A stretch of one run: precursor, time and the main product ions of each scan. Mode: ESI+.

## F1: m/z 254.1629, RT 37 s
70.067 161
84.075 56
85.083 56
125.073 300
126.091 51
154.080 51
154.951 51
167.122 461
175.025 47
176.089 56
195.115 999
196.119 188
238.135 64
254.162 181

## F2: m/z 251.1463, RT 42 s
81.046 107
82.059 104
83.061 85
125.074 104
138.070 95
139.994 85
154.079 66
166.135 91
167.109 120
195.113 999
212.141 69
215.057 60
237.093 101
240.046 76

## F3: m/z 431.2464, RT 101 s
125.089 80
139.083 71
142.126 181
144.081 80
184.097 88
187.145 141
209.088 128
213.163 88
217.120 999
218.123 88
227.121 73
235.095 290
246.138 82
332.152 179

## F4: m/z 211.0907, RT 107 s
110.071 93
129.084 70
138.130 80
149.081 93
167.015 72
168.069 932
169.074 185
181.075 67
183.091 474
184.100 77
185.074 75
196.064 293
197.072 72
211.087 999

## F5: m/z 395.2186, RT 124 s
70.065 180
110.073 703
155.093 459
208.109 220
217.119 785
221.107 461
248.121 163
249.095 146
250.105 141
266.128 999
267.128 183
314.174 245
339.202 197
345.160 270

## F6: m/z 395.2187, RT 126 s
70.067 302
93.045 195
110.073 833
111.075 320
155.093 603
217.121 368
220.117 320
245.112 232
248.111 189
249.098 189
250.091 195
266.126 999
339.201 204
345.169 214

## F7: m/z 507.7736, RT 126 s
110.073 233
191.084 139
217.119 999
237.115 113
266.125 326
314.174 322
315.173 155
328.184 140
345.167 211
346.152 202
363.182 120
473.225 159
474.219 247
491.238 165

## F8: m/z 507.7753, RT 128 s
70.068 142
110.072 175
191.082 213
217.119 999
235.118 155
266.128 337
314.171 453
328.170 127
345.163 138
346.151 184
363.181 375
473.224 138
474.207 309
491.240 122

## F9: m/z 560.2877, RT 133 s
141.094 148
169.095 225
203.108 246
204.105 143
217.121 999
218.128 126
226.087 81
231.097 344
244.129 83
245.118 757
246.107 133
254.124 83
279.168 86
350.208 165

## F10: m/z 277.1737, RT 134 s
70.068 507
84.047 239
98.060 326
100.078 140
130.052 360
147.072 326
169.135 654
183.152 736
184.151 222
194.131 130
211.143 999
227.104 273
244.134 183
264.212 268

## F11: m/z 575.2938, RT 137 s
120.082 306
195.119 119
198.126 102
199.073 104
217.133 974
218.134 245
226.120 264
229.153 255
245.131 375
323.176 137
331.161 511
332.160 182
428.215 999
429.214 344

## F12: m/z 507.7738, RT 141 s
155.092 240
181.098 443
208.107 221
217.119 999
237.114 307
266.132 292
296.165 206
314.171 836
331.121 209
345.176 390
346.156 538
363.181 314
474.208 655
476.263 230

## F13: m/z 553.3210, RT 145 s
153.061 96
167.084 174
183.150 154
195.080 127
211.141 133
212.105 514
229.155 999
230.116 475
244.133 414
245.113 110
267.132 119
309.151 175
325.185 153
440.248 158

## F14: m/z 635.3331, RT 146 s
167.116 87
181.096 160
196.065 130
217.118 455
244.133 108
267.118 81
268.171 83
294.177 93
314.172 999
315.185 124
341.181 75
360.195 104
419.229 77
441.187 102

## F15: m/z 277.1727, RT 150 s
70.065 370
86.096 554
125.069 177
167.082 853
183.151 285
184.107 544
195.081 642
211.147 211
212.104 999
220.143 235
229.150 320
239.140 265
263.131 153
264.139 166

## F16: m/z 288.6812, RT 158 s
70.067 114
81.046 119
83.055 114
95.066 125
107.062 117
110.072 999
116.076 117
120.083 108
154.016 111
178.135 897
179.127 215
206.128 242
223.156 798
234.128 227

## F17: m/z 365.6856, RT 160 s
84.048 197
110.071 194
120.083 221
130.087 197
147.113 176
167.083 964
205.080 183
209.061 131
209.134 187
216.103 142
217.134 519
226.156 297
244.167 999
245.169 162

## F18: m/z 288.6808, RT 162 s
86.100 81
95.057 148
110.073 999
116.072 395
123.051 99
178.132 720
180.147 93
223.156 726
224.157 259
234.122 125
242.145 84
251.158 195
252.139 119
280.095 110

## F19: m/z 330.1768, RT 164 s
70.072 161
118.087 164
120.080 284
141.103 287
152.083 172
169.096 999
183.111 336
217.130 525
218.130 178
227.101 181
245.134 241
270.161 273
298.156 580
299.155 190

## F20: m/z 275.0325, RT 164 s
112.022 60
123.017 106
124.021 61
134.062 82
137.004 71
140.972 50
155.992 102
157.005 54
158.061 61
175.058 140
188.068 54
221.156 56
228.014 56
275.032 999

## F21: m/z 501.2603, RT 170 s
120.083 185
136.077 238
155.080 454
183.150 259
213.089 574
217.136 203
230.116 999
231.119 149
233.131 261
245.120 230
252.135 328
261.118 224
337.226 452
408.192 238

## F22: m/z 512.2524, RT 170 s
119.047 166
120.079 219
136.077 999
217.133 725
218.140 173
229.151 268
230.112 189
233.133 232
234.129 189
261.122 330
263.205 173
359.213 180
360.203 310
502.261 264

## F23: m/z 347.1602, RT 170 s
119.056 273
136.074 242
190.076 330
199.085 308
211.103 233
223.095 211
223.161 224
224.114 220
272.134 550
300.139 370
301.148 334
310.145 999
319.163 453
323.123 260

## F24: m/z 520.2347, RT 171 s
136.079 230
225.098 200
271.123 239
272.131 182
309.134 197
391.683 270
392.190 160
392.677 209
394.195 999
394.698 166
416.202 179
475.732 633
476.224 509
511.724 230

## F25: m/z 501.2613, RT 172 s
120.083 138
136.074 135
155.084 200
183.145 358
184.080 291
204.136 174
213.088 331
217.133 206
230.113 999
233.127 204
245.126 150
252.135 198
261.123 220
337.223 323

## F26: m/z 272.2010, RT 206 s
159.067 334
160.062 102
171.059 97
172.075 204
175.064 130
184.073 240
185.082 102
186.087 185
197.081 116
198.093 88
208.055 88
255.038 91
270.188 436
272.199 999

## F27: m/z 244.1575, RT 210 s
158.059 135
159.068 999
160.070 168
167.081 99
172.076 348
173.079 251
184.076 519
185.085 168
186.083 212
193.953 91
198.084 88
210.094 80
212.110 132
242.155 436

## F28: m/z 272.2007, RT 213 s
158.097 80
159.067 294
160.080 78
162.077 82
168.083 76
172.077 325
176.064 78
184.077 418
185.078 160
186.082 73
187.096 80
269.174 78
270.188 748
272.201 999

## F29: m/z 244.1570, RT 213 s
101.948 107
148.063 132
159.069 999
162.052 173
172.077 627
174.057 231
175.060 334
184.079 599
185.087 144
186.058 268
188.068 124
203.122 116
212.113 149
242.174 116

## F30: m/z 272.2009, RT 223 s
158.059 49
159.067 482
160.074 72
168.079 140
172.075 270
173.085 37
175.065 60
184.077 363
185.085 218
186.087 108
192.102 47
198.093 106
270.186 393
272.201 999

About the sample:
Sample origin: Pseudomonas aeruginosa
Acquired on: microTOF LC
Preparation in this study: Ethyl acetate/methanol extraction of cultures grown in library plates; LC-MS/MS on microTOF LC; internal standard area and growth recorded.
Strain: PA14
Extract: ethyl acetate/methanol
Genotype: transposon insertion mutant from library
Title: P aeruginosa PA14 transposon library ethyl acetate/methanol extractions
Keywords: proteomics
